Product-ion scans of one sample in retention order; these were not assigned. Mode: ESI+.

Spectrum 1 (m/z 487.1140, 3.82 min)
strong (>30%): 441.1065 327.0744 355.0443
medium (5-30%): 309.0638
weak (<5%): 255.8630 176.8617 251.8732 254.9725 102.1229 214.1485 106.0063 94.9787

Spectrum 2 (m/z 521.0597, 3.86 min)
strong (>30%): 379.0331 361.0227
medium (5-30%): 343.0146 397.0438 234.0904
weak (<5%): 384.0413 291.1088 391.0348 343.0567 280.0242 103.0000 58.8938 74.0892 72.9819 84.9605 61.9867

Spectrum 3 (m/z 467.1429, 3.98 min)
strong (>30%): 153.0181 421.1375
medium (5-30%): 307.1060 467.1433
weak (<5%): 305.0281 297.0594 439.1476 449.0714 289.0949 237.0406 127.0388 325.1168 315.0717 337.2548 337.2910 279.0495 109.0284

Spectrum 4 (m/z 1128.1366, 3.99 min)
strong (>30%): 277.0339 303.0129 941.0878 221.0076 477.0303
medium (5-30%): 109.0288 621.0696 193.0139 81.0343 127.0395
weak (<5%): 459.0192 429.0462 431.0244 321.0257 603.0650 275.0180 758.4579 239.0194 814.8869 337.6822 111.0873 138.9334

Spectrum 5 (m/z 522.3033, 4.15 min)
strong (>30%): 332.2078 350.2186 237.1341
medium (5-30%): 209.1394 110.0713 522.3022 505.2781
weak (<5%): 364.1988 392.1925 350.1767 361.3957 123.8730 415.2212 256.7141 94.0605

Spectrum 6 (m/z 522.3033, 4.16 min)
strong (>30%): 332.2080 350.2175 237.1346
medium (5-30%): 110.0714 209.1393 519.2981 458.1659 94.9601

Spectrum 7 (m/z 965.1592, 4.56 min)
strong (>30%): 487.0836 325.0309 501.0625
medium (5-30%): 745.9330 199.0215 185.0420 911.5979 827.4987
weak (<5%): 393.3478 584.1874 308.2435 369.6808 94.9601 128.9863

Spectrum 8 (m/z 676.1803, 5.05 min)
strong (>30%): 148.0756
medium (5-30%): 596.2222 416.1584 434.1729
weak (<5%): 150.0548 337.3864 337.3505 269.0910 459.1764 166.0867 431.1454 465.3508 427.5249 386.1159 63.0328 145.9219

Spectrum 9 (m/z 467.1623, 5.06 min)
strong (>30%): 387.2050
medium (5-30%): 299.0469 317.0573 337.3850 153.0182 337.3453 467.1616
weak (<5%): 243.0901 261.1005 150.9490 89.9433

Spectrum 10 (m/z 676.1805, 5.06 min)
strong (>30%): 148.0755
medium (5-30%): 596.2229 434.1718 416.1626
weak (<5%): 337.3780 269.0932 150.0548 337.3388 459.1761 166.0864 507.9696 82.8696

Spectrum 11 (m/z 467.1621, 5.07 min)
strong (>30%): 387.2052
medium (5-30%): 299.0476 337.4113 317.0580 337.3734 243.0906 261.1012 467.1646 326.9066 98.9224 82.8820
weak (<5%): 82.8759 52.9177

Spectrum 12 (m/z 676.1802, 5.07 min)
strong (>30%): 148.0755
medium (5-30%): 596.2263 337.3977 434.1700 416.1595 431.1260 482.4876 225.1310 282.8510 426.6862 653.3315
weak (<5%): 176.1094 302.0597 54.0301

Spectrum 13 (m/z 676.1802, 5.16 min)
strong (>30%): 148.0755
medium (5-30%): 596.2220 434.1703 416.1599
weak (<5%): 166.0866 269.0914 150.0549 459.1757 310.1307 431.1396 605.1879 569.9995 185.8467 99.1354

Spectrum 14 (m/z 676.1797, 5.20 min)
strong (>30%): 148.0755
medium (5-30%): 596.2230 434.1704 416.1597
weak (<5%): 150.0548 166.0863 269.0916 459.1734 431.1470 297.1224 310.1277

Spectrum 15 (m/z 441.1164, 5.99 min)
strong (>30%): 441.1165
medium (5-30%): 142.9383 337.4937 337.4583
weak (<5%): 395.1595 127.7960 103.7511 50.3542

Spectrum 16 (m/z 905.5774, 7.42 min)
strong (>30%): 627.2793 905.5764 567.2582 626.2704
medium (5-30%): 871.2727 799.0303 258.2026 452.0634 366.7923 98.9668 165.2019 153.1171

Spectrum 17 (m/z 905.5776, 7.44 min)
strong (>30%): 627.2808 905.5753 626.2686 567.2599
medium (5-30%): 745.7252 834.0920 609.2762 548.0655 162.8987 76.0211 595.2470 170.8423 110.1506 834.3128 123.8799

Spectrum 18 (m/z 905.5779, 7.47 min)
strong (>30%): 627.2806 905.5775 567.2602 626.2726
medium (5-30%): 595.2578 528.7864 337.3820 82.8761 190.1852 112.0665

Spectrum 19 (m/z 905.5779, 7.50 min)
strong (>30%): 627.2803 905.5778 567.2588 626.2723
weak (<5%): 745.7214 619.2849 749.8834 310.1798 504.1790 346.1078

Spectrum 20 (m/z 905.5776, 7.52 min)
strong (>30%): 627.2804 905.5782 567.2594 626.2711
medium (5-30%): 745.8400
weak (<5%): 563.5370 554.2480 416.1314 63.9816

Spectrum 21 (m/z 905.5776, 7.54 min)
strong (>30%): 627.2805 905.5763 567.2591 626.2732
weak (<5%): 595.2605 567.3455 744.2775 883.4982 149.9838

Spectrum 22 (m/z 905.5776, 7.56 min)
strong (>30%): 627.2804 905.5774 567.2591 626.2722
weak (<5%): 566.2509 595.2544 233.2807 686.9727 274.0406 66.9823 90.0505 67.0902

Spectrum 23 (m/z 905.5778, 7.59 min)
strong (>30%): 627.2802 905.5775 567.2593 626.2723
weak (<5%): 455.2901 287.0202 76.9943

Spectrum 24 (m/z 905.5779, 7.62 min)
strong (>30%): 627.2804 905.5775 567.2601 626.2722
weak (<5%): 595.2526 554.2450 790.0687 609.2640 553.2408 574.1931 112.8938 65.9700

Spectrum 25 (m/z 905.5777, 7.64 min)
strong (>30%): 627.2806 905.5771 567.2600 626.2720
weak (<5%): 595.2568 609.2687 508.4732 493.2218 635.1725 553.2499 148.0087

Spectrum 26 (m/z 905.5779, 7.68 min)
strong (>30%): 627.2809 905.5769 567.2603 626.2728
weak (<5%): 595.2548 609.2748 268.7985 303.9332 526.2595 466.0940

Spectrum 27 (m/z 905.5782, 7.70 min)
strong (>30%): 627.2805 905.5771 567.2599 626.2726
weak (<5%): 595.2534 609.2654 553.2463 493.2196

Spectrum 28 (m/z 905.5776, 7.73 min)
strong (>30%): 627.2806 905.5774 567.2598 626.2725
weak (<5%): 595.2528 554.2568 609.2727 660.9257 553.2375 493.2219

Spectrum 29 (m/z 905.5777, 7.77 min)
strong (>30%): 627.2805 905.5771 567.2600 626.2729
weak (<5%): 595.2560 609.2722 566.2524 747.1073 493.2207 626.1223

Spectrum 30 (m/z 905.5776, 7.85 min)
strong (>30%): 627.2804 905.5771 567.2598 626.2726
weak (<5%): 595.2579 566.2549 493.2206 609.2651 553.2446

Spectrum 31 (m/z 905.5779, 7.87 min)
strong (>30%): 627.2805 905.5774 567.2598 626.2726
weak (<5%): 595.2518 553.2482 566.2512 493.2216 609.2727

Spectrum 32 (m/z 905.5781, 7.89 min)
strong (>30%): 627.2806 905.5773 567.2598 626.2729
weak (<5%): 595.2573 609.2738 554.2491 493.2212 553.2424 566.2471 761.7189 555.0065

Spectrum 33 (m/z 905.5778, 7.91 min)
strong (>30%): 627.2805 905.5775 567.2596 626.2728
weak (<5%): 595.2539 609.2711 493.2250 747.1631 507.2471

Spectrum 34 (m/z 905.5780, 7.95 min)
strong (>30%): 627.2805 905.5779 567.2596 626.2730
medium (5-30%): 595.2553
weak (<5%): 609.2679 493.2227 379.4280 554.2479 553.2394

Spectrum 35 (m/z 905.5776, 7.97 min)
strong (>30%): 627.2805 905.5773 567.2598 626.2726
medium (5-30%): 595.2535
weak (<5%): 609.2687 553.2443 608.2606

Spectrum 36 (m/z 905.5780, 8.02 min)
strong (>30%): 627.2803 905.5776 567.2598 626.2729
weak (<5%): 595.2542 609.2665 566.2422

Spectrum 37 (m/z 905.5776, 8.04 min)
strong (>30%): 627.2805 905.5768 567.2594 626.2726
medium (5-30%): 595.2523
weak (<5%): 609.2702 566.2527 493.2285

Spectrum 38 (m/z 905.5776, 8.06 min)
strong (>30%): 627.2803 905.5770 567.2596 626.2726
weak (<5%): 595.2563 609.2721 566.2466 493.2245 553.2428

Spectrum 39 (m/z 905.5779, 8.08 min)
strong (>30%): 627.2808 905.5776 567.2601 626.2723
medium (5-30%): 595.2546
weak (<5%): 609.2681 608.2645 553.2413 554.2490

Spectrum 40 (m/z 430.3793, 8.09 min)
strong (>30%): 430.3798 165.0909
medium (5-30%): 164.0831 205.1223 166.0942
weak (<5%): 177.0894 163.1117 57.0706 71.0861 85.1018 149.0960 192.1103 175.1116 219.1377 81.0704 95.0862 164.1131 178.0936 191.1062 233.1537 415.3521 136.0889 234.1579 373.3210 220.1400 412.3631 355.1336 125.1328

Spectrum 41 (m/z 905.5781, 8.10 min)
strong (>30%): 627.2805 905.5773 567.2596 626.2723
weak (<5%): 595.2521 609.2674 566.2491

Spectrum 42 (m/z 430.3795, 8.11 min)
strong (>30%): 430.3798 165.0909
medium (5-30%): 164.0831 205.1221 166.0941
weak (<5%): 163.1109 177.0906 57.0705 71.0859 164.1145 219.1383 191.1068 81.0704 192.1104 387.3254 178.0945 95.0857 276.2036 136.0879 150.1004 176.1158 149.0961 85.1015 304.2333

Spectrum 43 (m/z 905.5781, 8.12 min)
strong (>30%): 627.2806 905.5768 567.2596 626.2724
weak (<5%): 595.2554 609.2693 493.2250 554.2512 887.5739 611.0928 331.3356

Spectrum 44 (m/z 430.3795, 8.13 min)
strong (>30%): 430.3798 165.0909
medium (5-30%): 164.0830 205.1223
weak (<5%): 166.0941 163.1116 57.0706 164.1149 219.1377 177.0906 149.0960 220.1415 71.0862 206.1255 311.2951 412.3668 289.2171 95.0856 191.1060 178.0935 360.0294

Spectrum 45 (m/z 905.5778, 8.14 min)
strong (>30%): 627.2809 905.5767 567.2598 626.2725
weak (<5%): 595.2578 609.2701 553.2443 599.2875 493.2249 305.1949 619.0033 470.0122 231.2429 81.9977

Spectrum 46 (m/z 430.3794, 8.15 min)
strong (>30%): 430.3798 165.0909
medium (5-30%): 164.0832 205.1222 166.0944
weak (<5%): 163.1114 177.0912 164.1150 57.0706 191.1063 71.0861 219.1370 85.1017 149.0965 206.1257 220.1414 95.0857 163.0723 402.3471 233.1532 83.0862 311.2951 149.1928

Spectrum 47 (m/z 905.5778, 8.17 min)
strong (>30%): 627.2805 905.5771 567.2600 626.2729
weak (<5%): 595.2537 609.2733 541.2262 762.6250 568.8639 845.5576 549.2506 304.1132 98.0880 201.2122 77.8700 106.0123

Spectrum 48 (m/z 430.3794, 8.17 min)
strong (>30%): 430.3798 165.0909
medium (5-30%): 164.0831 205.1221
weak (<5%): 166.0940 163.1113 177.0907 191.1064 57.0706 219.1377 164.1148 206.1252 71.0860 192.1117 149.0959 85.1017 175.1122 152.0834

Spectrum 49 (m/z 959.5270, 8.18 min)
strong (>30%): 959.5258 463.2451
medium (5-30%): 519.2713 147.0441 339.2899 340.2929 335.2574
weak (<5%): 600.5090 336.2604 81.0704 109.1019 261.2203 94.9120 145.0495 77.9250

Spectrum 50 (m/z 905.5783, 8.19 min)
strong (>30%): 627.2803 905.5770 567.2604 626.2719
weak (<5%): 595.2513 609.2690 566.2485 608.2632 473.9233 425.6698 359.3578 302.3101 120.0035 111.0366 104.0081

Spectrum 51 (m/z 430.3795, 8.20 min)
strong (>30%): 430.3796 165.0909
medium (5-30%): 164.0831 205.1222 166.0941
weak (<5%): 163.1117 57.0706 191.1068 164.1143 219.1367 71.0861 178.0950 177.0906 206.1252 136.0880 220.1428 192.1113 85.1016 149.0960 387.3248 324.3238

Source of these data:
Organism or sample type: Euphorbia milii var. splendens
Mass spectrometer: Orbitrap Fusion
Material: flower
Setting: botanical garden, adult live plants
Dataset: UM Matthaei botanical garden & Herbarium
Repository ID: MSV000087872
